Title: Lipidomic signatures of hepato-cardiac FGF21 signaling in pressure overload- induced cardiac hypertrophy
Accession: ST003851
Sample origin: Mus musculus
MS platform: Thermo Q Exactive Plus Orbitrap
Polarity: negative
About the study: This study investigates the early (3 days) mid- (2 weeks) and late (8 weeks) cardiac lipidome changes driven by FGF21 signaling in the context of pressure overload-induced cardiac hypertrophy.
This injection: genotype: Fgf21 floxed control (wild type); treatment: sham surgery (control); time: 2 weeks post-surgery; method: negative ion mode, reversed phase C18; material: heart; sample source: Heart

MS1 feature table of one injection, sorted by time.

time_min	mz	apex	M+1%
1.65	430.146	7.6e4	-
1.67	256.906	2.4e5	-
1.67	202.862	9.0e4	-
1.69	300.785	6.4e4	-
1.70	197.856	8.8e4	-
1.70	242.906	8.5e4	-
1.70	417.876	7.9e4	34
1.71	260.899	1.4e5	-
1.72	401.881	2.1e5	33
1.72	259.904	7.0e4	-
1.73	297.244	7.4e4	-
1.74	377.143	2.6e5	-
1.74	229.861	1.1e5	-
1.74	212.997	6.9e4	-
1.74	230.988	6.8e4	-
1.76	406.146	2.3e5	24
1.76	508.331	1.6e5	-
1.76	314.861	1.1e5	-
1.76	455.014	7.7e4	-
1.78	682.340	3.0e5	34
1.78	341.858	2.8e5	-
1.78	343.853	1.3e5	-
1.78	245.004	8.9e4	-
1.78	369.036	7.9e4	-
1.78	447.028	7.9e4	-
1.78	223.019	7.8e4	-
1.78	561.037	7.6e4	-
1.78	356.908	7.4e4	-
1.78	547.021	7.0e4	-
1.78	601.031	6.7e4	-
1.78	451.003	6.6e4	-
1.78	615.046	6.3e4	-
1.79	472.365	3.0e5	-
1.79	820.215	1.4e5	44
1.79	392.838	1.3e5	-
1.79	341.004	1.1e5	-
1.79	212.997	1.0e5	-
1.79	403.022	9.8e4	-
1.79	257.005	8.2e4	-
1.79	319.003	8.2e4	-
1.79	365.025	7.7e4	-
1.79	513.019	6.6e4	-
1.79	307.907	6.5e4	-
1.79	280.986	6.3e4	-
1.80	340.860	1.3e5	-
1.80	819.217	1.2e5	-
1.80	698.321	1.0e5	-
1.80	509.333	8.1e4	-
1.80	281.006	7.3e4	-
1.80	255.026	6.5e4	-
1.81	283.265	2.7e5	19
1.81	188.997	1.6e5	-
1.81	636.350	1.5e5	-
1.81	415.022	9.2e4	-
1.81	671.286	8.7e4	-
1.81	307.002	7.7e4	-
1.81	224.998	6.9e4	-
1.82	652.384	1.7e5	39
1.82	558.334	1.5e5	-
1.82	699.336	9.0e4	-
1.82	560.332	7.3e4	-
1.82	507.028	6.3e4	-
1.82	367.004	6.3e4	-
1.84	473.368	1.0e5	-
1.84	230.988	8.0e4	-
1.84	369.000	7.1e4	-
1.84	399.010	6.7e4	-
1.85	297.017	6.4e4	-
1.86	594.379	3.1e5	35
1.86	564.332	1.6e5	36
1.86	301.956	9.5e4	-
1.88	219.832	1.3e5	-
1.90	456.162	3.3e5	23
1.90	570.139	1.6e5	40
1.90	472.156	9.8e4	-
1.90	212.997	8.3e4	-
1.90	498.381	8.1e4	-
1.90	529.031	7.5e4	-
1.90	309.281	7.5e4	-
1.91	401.881	2.3e5	31
1.91	283.782	6.6e4	-
1.93	200.851	1.6e5	-
1.94	222.884	8.4e4	-
1.95	324.895	6.4e4	-
1.96	327.128	7.5e4	-
1.98	245.004	8.9e4	-
1.99	212.997	9.8e4	-
1.99	337.030	8.8e4	-
1.99	437.024	7.3e4	-
1.99	315.008	7.2e4	-
1.99	365.005	6.4e4	-
2.00	291.008	1.3e5	-
2.00	351.009	1.1e5	-
2.00	373.011	9.9e4	-
2.00	421.012	7.4e4	-
2.00	597.019	6.3e4	-
2.01	503.156	7.2e4	-
2.02	429.196	2.0e5	-
2.02	160.973	1.9e5	-
2.02	323.014	1.2e5	-
2.02	412.193	9.8e4	-
2.02	487.021	6.8e4	-
2.02	427.022	6.3e4	-
2.03	667.533	2.1e5	38
2.04	212.997	8.1e4	-
2.04	529.121	8.0e4	-
2.04	363.010	6.6e4	-
2.04	501.036	6.4e4	-
2.05	486.193	2.1e5	-
2.05	355.020	1.4e5	-
2.05	387.027	9.0e4	-
2.05	433.012	8.6e4	-
2.05	305.023	8.4e4	-
2.05	473.283	6.3e4	-
2.06	156.980	2.6e5	-
2.06	276.992	8.6e4	-
2.06	230.988	7.6e4	-
2.06	451.039	6.9e4	-
2.07	712.442	7.3e4	45
2.07	543.047	6.3e4	-
2.08	259.001	1.5e5	-
2.08	303.233	1.4e5	-
2.08	273.017	1.0e5	-
2.08	186.998	9.7e4	-
2.08	154.991	7.4e4	-
2.08	479.034	7.1e4	-
2.08	212.997	6.7e4	-
2.08	349.014	6.3e4	-
2.09	230.988	8.2e4	-
2.10	432.162	1.2e5	-
2.10	234.983	6.4e4	-
2.17	287.904	1.4e5	-
2.18	554.383	1.2e5	29
2.19	429.175	1.7e5	24
2.21	230.988	7.5e4	-
2.23	424.157	1.2e5	-
2.24	408.162	2.9e5	23
2.24	222.884	9.6e4	-
2.24	212.997	7.8e4	-
2.25	624.389	6.9e4	-
2.25	161.893	6.5e4	-
2.26	522.139	1.1e5	35
2.29	215.845	2.0e5	-
2.30	401.881	1.5e5	-
2.31	466.331	7.0e4	-
2.31	494.326	6.6e4	-
2.38	417.876	8.8e4	-
2.50	405.174	6.8e4	-
2.57	234.820	8.8e4	-
2.59	299.777	6.6e4	-
2.60	219.832	9.6e4	-
2.62	229.861	8.7e4	-
2.62	197.856	8.4e4	-
2.68	173.925	9.6e4	-
2.71	300.785	8.9e4	-
2.77	541.129	6.3e4	-
2.78	222.884	8.3e4	-
2.81	442.207	1.1e5	-
2.82	508.341	8.1e4	-
2.88	456.833	8.4e4	-
2.89	384.162	3.1e5	11
2.89	498.139	1.0e5	-
2.90	400.156	7.5e4	-
2.91	356.162	9.6e4	-
2.92	230.988	7.8e4	-
2.92	367.004	7.0e4	-
2.93	212.997	7.8e4	-
2.93	501.036	6.7e4	-
2.93	467.034	6.4e4	-
2.94	355.020	1.3e5	-
2.94	469.030	8.0e4	-
2.94	186.998	7.9e4	-
2.94	363.009	6.9e4	-
2.94	497.025	6.9e4	-
2.95	192.928	2.0e5	-
2.95	341.004	1.1e5	-
2.95	203.857	1.0e5	-
2.95	419.033	7.2e4	-
2.95	365.025	7.2e4	-
2.95	511.040	6.3e4	-
2.96	514.224	2.3e5	-
2.96	161.912	2.2e5	-
2.96	202.862	1.7e5	-
2.96	199.864	1.6e5	-
2.96	202.858	1.2e5	-
2.96	437.023	1.0e5	-
2.96	446.332	6.7e4	-
2.98	440.224	7.7e4	-
2.98	313.863	7.2e4	-
2.98	565.714	6.9e4	-
2.98	334.824	6.9e4	-
2.98	659.035	6.7e4	-
2.99	325.185	3.5e5	24
2.99	455.233	2.9e5	-
2.99	780.522	2.0e5	53
2.99	722.600	1.6e5	-
2.99	841.490	1.4e5	84
2.99	297.153	1.2e5	-
2.99	489.789	9.9e4	-
2.99	882.552	9.8e4	43
2.99	525.188	8.3e4	-
2.99	837.491	8.1e4	-
2.99	383.190	8.0e4	-
2.99	340.941	7.9e4	-
2.99	331.829	6.9e4	-
2.99	323.885	6.8e4	-
2.99	356.908	6.8e4	-
3.01	311.169	3.0e5	17
3.01	332.827	2.2e5	-
3.01	343.853	2.0e5	-
3.01	314.861	1.9e5	-
3.01	403.307	1.7e5	-
3.01	843.490	1.5e5	45
3.01	490.786	1.5e5	-
3.01	340.860	1.4e5	-
3.01	840.490	1.2e5	-
3.01	757.085	1.0e5	39
3.01	265.148	9.7e4	-
3.01	528.187	8.9e4	-
3.01	298.866	8.2e4	-
3.01	519.186	6.8e4	-
3.01	311.164	6.6e4	-
3.01	339.201	2.2e5	-
3.01	531.187	1.1e5	-
3.01	491.784	1.1e5	-
3.01	379.180	9.9e4	-
3.01	529.185	7.3e4	-
3.01	825.074	6.9e4	-
3.03	405.017	1.1e5	-
3.03	473.283	9.8e4	-
3.03	297.163	7.8e4	-
3.03	515.227	7.3e4	-
3.03	529.031	6.8e4	-
3.04	260.899	2.3e5	-
3.04	212.997	9.7e4	-
3.04	451.039	8.9e4	-
3.04	433.012	8.6e4	-
3.04	465.018	8.2e4	-
3.04	447.028	7.9e4	-
3.04	183.916	7.7e4	-
3.04	240.890	7.0e4	-
3.04	347.014	6.7e4	-
3.05	293.176	8.8e4	-
3.05	333.019	7.8e4	-
3.05	305.023	7.7e4	-
3.06	387.027	1.1e5	-
3.06	383.016	9.5e4	-
3.06	337.030	9.1e4	-
3.06	245.004	8.0e4	-
3.06	543.047	7.4e4	-
3.06	397.031	6.7e4	-
3.06	537.018	6.4e4	-
3.07	220.887	1.5e5	-
3.07	222.884	9.4e4	-
3.07	463.023	7.2e4	-
3.07	577.032	7.0e4	-
3.18	492.347	1.7e5	28
3.28	494.362	8.0e4	-
3.29	839.488	2.7e5	48
3.32	864.541	9.3e4	-
3.36	511.277	1.2e5	26
3.37	256.955	7.1e4	-
3.37	815.488	2.0e5	44
3.46	425.307	1.4e5	27
3.50	866.556	2.7e5	51
3.52	864.541	1.5e5	51
3.53	244.897	8.7e4	-
3.54	882.552	1.5e5	56
3.55	791.488	1.7e5	39
3.58	650.441	1.1e5	44
3.58	818.557	8.5e4	-
3.58	212.997	7.0e4	-
3.64	230.988	6.5e4	-
3.66	767.488	1.4e5	41
3.67	778.504	1.3e5	48
3.68	776.488	1.1e5	40
3.69	794.499	8.3e4	-
3.72	212.997	7.0e4	-
3.75	217.878	1.0e5	-
3.78	879.505	1.2e5	51
3.78	804.520	1.1e5	55
3.78	802.504	7.3e4	48
3.79	415.212	1.0e5	-
3.80	633.438	8.9e4	48
3.82	386.209	3.2e5	-
3.82	212.997	7.3e4	-
3.83	387.027	8.2e4	-
3.83	447.028	7.5e4	-
3.83	198.941	6.7e4	-
3.83	551.034	6.5e4	-
3.84	412.193	2.7e5	-
3.84	511.277	1.8e5	22
3.84	526.170	1.6e5	33
3.84	428.188	1.0e5	-
3.84	160.892	1.0e5	-
3.84	490.786	9.3e4	-
3.84	242.906	8.9e4	-
3.84	381.196	6.8e4	-
3.85	243.953	1.3e5	-
3.85	337.030	9.6e4	-
3.85	419.033	9.3e4	-
3.85	451.039	7.3e4	-
3.85	501.036	6.9e4	-
3.85	223.019	6.3e4	-
3.86	820.514	1.6e5	27
3.86	273.017	1.1e5	-
3.86	190.858	9.5e4	-
3.86	230.988	7.9e4	-
3.87	180.988	9.3e4	-
3.90	409.206	1.4e5	-
3.91	855.504	1.6e5	60
3.91	212.997	8.4e4	-
3.98	200.851	1.8e5	-
4.02	234.820	8.1e4	-
4.02	762.509	8.1e4	-
4.07	882.552	8.4e4	59
4.09	300.785	8.2e4	-
4.09	638.441	7.0e4	45
4.10	662.465	7.5e4	55
4.12	793.504	3.0e5	44
4.13	782.478	3.5e5	49
4.15	854.499	2.3e5	-
4.15	867.520	2.3e5	60
4.17	843.519	1.8e5	54
4.18	212.997	6.5e4	-
4.20	819.520	2.6e5	52
4.20	905.520	1.9e5	57
4.23	767.488	8.8e4	34
4.24	764.467	7.7e4	48
4.30	197.856	9.2e4	-
4.31	219.832	1.7e5	-
4.31	283.782	1.0e5	-
4.33	647.454	6.3e4	-
4.34	822.531	2.8e5	52
4.34	243.899	9.9e4	-
4.34	446.804	6.6e4	-
4.37	417.876	8.1e4	32
4.38	222.884	7.7e4	-
4.40	830.499	2.2e5	-
4.42	894.589	1.3e5	52
4.43	831.503	1.6e5	-
4.45	855.504	2.3e5	61
4.45	910.583	9.2e4	56
4.45	796.515	6.4e4	48
4.47	892.573	9.0e4	39
4.48	322.798	7.6e4	-
4.48	227.907	7.4e4	-
4.48	869.536	6.4e4	72
4.49	793.504	8.8e4	-
4.49	245.004	8.1e4	-
4.50	817.504	1.8e5	49
4.50	216.845	9.5e4	-
4.50	288.904	7.2e4	-
4.50	230.988	6.5e4	-
4.53	1021.476	1.6e5	59
4.53	358.848	7.7e4	-
4.53	244.985	6.7e4	-
4.54	212.997	8.9e4	-
4.54	907.536	8.8e4	56
4.54	758.478	8.6e4	63
4.54	1020.477	7.8e4	-
4.55	229.861	1.5e5	-
4.55	821.591	1.1e5	39
4.56	795.520	1.2e5	-
4.56	402.881	1.2e5	-
4.56	772.515	1.0e5	51
4.58	717.473	1.3e5	-
4.58	277.875	1.1e5	-
4.58	212.997	8.3e4	-
4.58	230.988	7.5e4	-
4.58	577.485	7.4e4	-
4.59	882.551	1.2e5	46
4.60	806.500	9.2e4	-
4.66	806.536	2.2e5	59
4.67	761.546	1.1e5	50
4.68	652.457	3.5e5	36
4.69	804.520	1.7e5	53
4.71	832.516	9.3e4	54
4.71	840.541	7.5e4	-
4.72	287.904	2.8e5	-
4.72	349.817	1.0e5	-
4.74	373.011	1.4e5	-
4.74	222.884	9.0e4	-
4.74	744.492	7.5e4	-
4.74	230.988	6.8e4	-
4.75	245.004	7.8e4	-
4.75	569.024	7.3e4	-
4.75	381.020	6.8e4	-
4.76	332.827	1.9e5	-
4.76	301.956	1.8e5	-
4.76	212.997	1.0e5	-
4.76	1070.492	9.3e4	-
4.76	358.996	8.3e4	-
4.76	286.996	6.9e4	-
4.76	559.022	6.8e4	-
4.76	249.016	6.7e4	-
4.77	743.488	1.3e5	-
4.77	1071.492	1.3e5	61
4.77	932.425	9.3e4	-
4.77	332.999	7.8e4	-
